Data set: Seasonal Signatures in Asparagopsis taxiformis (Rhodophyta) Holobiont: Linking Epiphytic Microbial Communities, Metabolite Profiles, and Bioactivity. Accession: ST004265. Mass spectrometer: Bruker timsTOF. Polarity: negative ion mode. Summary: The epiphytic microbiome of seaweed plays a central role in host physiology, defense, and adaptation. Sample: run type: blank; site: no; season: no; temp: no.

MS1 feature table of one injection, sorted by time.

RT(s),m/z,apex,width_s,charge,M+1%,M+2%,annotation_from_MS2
23,346.8465,1.6e3,8,-,-,-,
28,145.9707,3.5e3,6,-,-,-,
29,144.9651,3.4e3,6,-,-,-,
29,546.8248,3.0e3,5,-,-,-,
29,352.8636,2.3e3,10,-,-,-,
29,118.9518,2.0e3,7,-,-,-,
29,204.9710,1.7e3,22,-,-,-,
31,400.8685,2.5e4,7,-,-,-,
31,334.8968,1.8e4,7,-,-,-,
31,144.9756,1.3e4,7,-,-,-,
31,228.9321,1.3e4,10,-,-,-,
31,294.9044,1.2e4,7,-,-,-,
31,347.8868,9.5e3,5,-,-,-,
31,100.9858,9.1e3,9,-,-,-,
31,440.8610,8.1e3,7,-,-,-,
31,312.9144,7.7e3,8,-,-,-,
31,612.7977,7.3e3,5,-,-,-,
31,506.8329,6.6e3,6,-,-,-,
31,367.8829,6.2e3,5,-,-,-,
31,417.8573,3.6e3,6,-,-,-,
31,376.9072,3.1e3,8,-,-,-,
31,397.8605,2.6e3,7,-,-,-,
31,450.8424,2.6e3,5,-,-,-,
31,416.8996,2.2e3,5,-,-,-,
31,270.9426,2.1e3,50,-,-,-,
31,310.9355,2.1e3,7,-,-,-,
31,416.8422,2.0e3,12,-,-,-,
31,606.7818,1.9e3,5,-,-,-,
31,470.8390,1.7e3,6,-,-,-,
32,364.8745,3.6e3,7,-,-,-,
32,344.8784,3.5e3,7,-,-,-,
32,291.8964,3.1e3,9,-,-,-,
32,311.8932,2.9e3,7,-,-,-,
32,500.8153,2.2e3,30,-,-,-,
39,235.9054,1.6e3,13,-,-,-,
50,186.1135,2.2e3,6,-,-,-,
59,117.9288,1.8e3,47,-,-,-,
61,235.9053,1.7e3,75,-,-,-,
62,194.9060,5.3e3,239,-,-,-,
70,346.8475,1.6e3,60,-,-,-,
73,308.8843,1.8e3,23,-,-,-,
91,350.8701,1.8e3,82,-,-,-,
104,291.8958,1.5e3,16,-,-,-,
110,142.9962,1.7e3,103,-,-,-,
113,174.9925,1.6e3,119,-,-,-,
114,204.9707,1.8e3,48,-,-,-,
118,361.8661,1.5e3,10,-,-,-,
132,346.8471,1.5e3,20,-,-,-,
154,291.8957,1.5e3,19,-,-,-,
170,204.9707,1.6e3,8,-,-,-,
177,235.9053,1.7e3,109,-,-,-,
178,308.8842,1.7e3,53,-,-,-,
193,117.9286,1.5e3,8,-,-,-,
198,264.9257,1.7e3,122,-,-,-,
200,346.8471,1.6e3,42,-,-,-,
210,116.9507,1.6e3,24,-,-,-,
215,246.9305,1.6e3,64,-,-,-,
216,156.9432,2.5e3,258,-,-,-,
218,262.9075,2.0e3,198,-,-,-,
220,308.8843,1.8e3,63,-,-,-,
224,344.8780,2.6e3,59,-,-,-,
227,222.9150,6.4e3,236,-,-,-,
227,414.8488,1.7e3,40,-,-,-,
228,311.8923,2.4e3,50,-,-,-,
228,341.8693,1.6e3,37,-,-,-,
233,420.1873,6.8e3,7,-,-,-,
236,361.8670,1.9e3,61,-,-,-,
237,500.8155,2.8e3,53,-,-,-,
238,364.8742,2.8e3,40,-,-,-,
238,291.8961,2.7e3,59,-,-,-,
240,397.8601,1.9e3,54,-,-,-,
244,417.8567,1.8e3,46,-,-,-,
246,306.8975,2.2e3,236,-,-,-,
246,310.9350,1.8e3,52,-,-,-,
248,456.8343,1.8e3,49,-,-,-,
248,116.9508,1.6e3,10,-,-,-,
249,352.8642,1.7e3,48,-,-,-,
256,143.1077,3.1e3,7,-,-,-,
256,144.9649,2.0e3,161,-,-,-,
258,327.1814,3.6e3,8,-,-,-,
259,299.0448,5.8e3,18,1,31,-,
261,594.9232,1.6e3,12,-,-,-,
264,221.0673,1.2e4,15,1,16,-,
264,389.0062,1.9e3,10,-,-,-,
264,443.1415,1.6e3,6,-,-,-,
264,391.9329,1.5e3,10,-,-,-,
266,239.0779,6.9e4,15,1,17,8,
266,261.0598,1.4e4,15,1,19,8,
266,301.0521,7.9e3,15,-,-,-,
266,407.0161,4.6e3,15,-,-,-,
266,343.0628,3.8e3,18,-,-,-,
266,512.9811,3.3e3,15,-,-,-,
266,341.0449,3.3e3,14,-,-,-,
266,321.0809,3.3e3,14,-,-,-,
266,447.0088,2.7e3,15,-,-,-,
266,472.9883,2.6e3,16,-,-,-,
266,578.9524,2.2e3,18,-,-,-,
266,506.9648,1.8e3,10,-,-,-,
266,279.0704,1.5e3,9,-,-,-,
267,367.0239,1.6e3,7,-,-,-,
267,339.0033,1.6e3,13,-,-,-,
270,293.1761,3.0e5,7,1,18,2,C17H25O4-
270,236.1057,8.8e4,7,1,17,-,
270,221.1546,5.3e4,7,1,15,-,
270,315.1582,1.9e4,7,1,19,-,
270,527.0865,6.3e3,8,-,-,-,
270,375.1789,4.4e3,5,-,-,-,
270,397.1612,3.1e3,6,-,-,-,
271,220.1471,2.2e4,9,-,-,-,
271,355.1508,9.4e3,7,-,-,-,
271,309.1712,7.8e3,9,-,-,-,
271,461.1151,7.3e3,6,-,-,-,
271,377.1583,6.0e3,8,-,-,-,
271,421.1221,5.0e3,5,-,-,-,
271,567.0792,4.4e3,8,-,-,-,
271,633.0517,3.3e3,6,-,-,-,
271,364.0520,3.0e3,5,-,-,-,
276,157.1237,1.9e4,7,1,13,-,
277,465.1741,3.1e3,5,-,-,-,
277,206.1553,2.0e3,4,-,-,-,
278,291.8963,2.2e3,20,-,-,-,
278,364.8751,2.1e3,23,-,-,-,
279,417.8581,2.4e3,23,-,-,-,
279,522.8065,1.9e3,36,-,-,-,
279,311.8925,1.8e3,18,-,-,-,
279,306.8978,1.7e3,20,-,-,-,
279,372.8637,1.5e3,11,-,-,-,
280,440.8606,6.9e3,41,-,-,-,
280,450.8398,1.6e3,16,-,-,-,
281,122.9677,1.1e4,99,-,-,-,
281,344.8785,2.5e3,20,-,-,-,
282,144.9756,7.9e3,23,-,-,-,
282,384.8766,1.5e3,17,-,-,-,
283,294.9042,1.5e4,49,-,-,-,
283,100.9858,8.4e3,41,-,-,-,
283,447.1341,4.4e3,5,-,-,-,
283,161.1005,3.4e3,26,-,-,-,
283,500.8156,2.4e3,31,-,-,-,
283,184.9681,2.0e3,78,-,-,-,
283,408.8558,1.8e3,18,-,-,-,
283,606.7807,1.5e3,6,-,-,-,
283,540.8139,1.5e3,25,-,-,-,
284,312.9145,9.1e3,50,-,-,-,
284,245.1552,6.4e3,7,-,-,-,
284,204.9709,2.0e3,134,-,-,-,
285,310.8781,4.5e3,48,-,-,-,
285,367.8832,2.8e3,34,-,-,-,
285,246.9427,2.0e3,82,-,-,-,
285,397.8603,1.9e3,18,-,-,-,
286,347.8871,3.1e3,31,-,-,-,
287,400.8683,1.8e4,40,1,9,-,
287,206.9502,1.4e4,92,-,-,-,
287,237.0989,2.5e3,15,-,-,-,
287,166.9576,2.3e3,74,-,-,-,
288,162.9603,4.7e3,58,-,-,-,
288,416.8421,4.5e3,40,-,-,-,
288,456.8347,3.2e3,36,-,-,-,
288,416.8995,2.0e3,44,-,-,-,
288,458.8286,1.6e3,37,-,-,-,
289,334.8966,2.0e4,46,-,-,-,
289,209.1549,1.4e4,6,1,15,-,
289,350.8705,5.1e3,46,-,-,-,
289,204.9135,4.7e3,58,-,-,-,
289,308.1872,4.4e3,7,-,-,-,
289,270.9428,2.2e3,119,-,-,-,
290,376.9069,2.4e3,80,-,-,-,
290,244.8750,1.7e3,51,-,-,-,
292,188.9395,3.0e4,96,-,-,-,
292,228.9320,1.9e4,93,-,-,-,
292,244.9062,3.7e3,56,-,-,-,
292,241.2175,1.7e3,32,-,-,-,
293,171.1388,8.5e3,6,-,-,-,
293,140.9782,4.5e3,82,-,-,-,
293,612.7971,2.8e3,37,-,-,-,
293,269.2118,2.5e3,5,-,-,-,
293,546.8253,2.5e3,41,-,-,-,
294,235.1214,7.8e4,7,1,15,-,
294,221.1547,4.8e4,7,1,15,-,
294,292.1920,3.7e4,7,1,19,-,C17H26NO3-
294,352.2130,7.9e3,7,-,-,-,C19H30NO5-
294,207.1388,4.8e3,7,-,-,-,
294,314.1738,4.5e3,6,-,-,-,
294,220.1469,4.4e3,7,-,-,-,
294,506.8324,4.4e3,41,-,-,-,
294,310.9354,2.1e3,51,-,-,-,
296,206.1551,1.4e4,7,-,-,-,
296,328.1686,6.0e3,6,-,-,-,
297,277.1843,3.8e4,9,1,17,5,
297,290.1765,2.8e3,9,-,-,-,
298,317.1770,2.3e3,8,-,-,-,
299,297.1531,1.2e4,7,-,-,-,
299,223.0283,5.8e3,5,-,-,-,
299,239.0597,2.3e3,5,-,-,-,
301,265.1482,1.6e4,6,-,-,-,
302,212.0755,2.9e3,5,-,-,-,
303,291.2002,3.2e4,8,1,18,-,
303,437.1566,2.0e3,7,-,-,-,
304,594.9636,8.6e3,6,-,-,-,
304,271.2283,4.3e3,9,-,-,-,
306,311.1690,2.7e4,7,1,20,-,
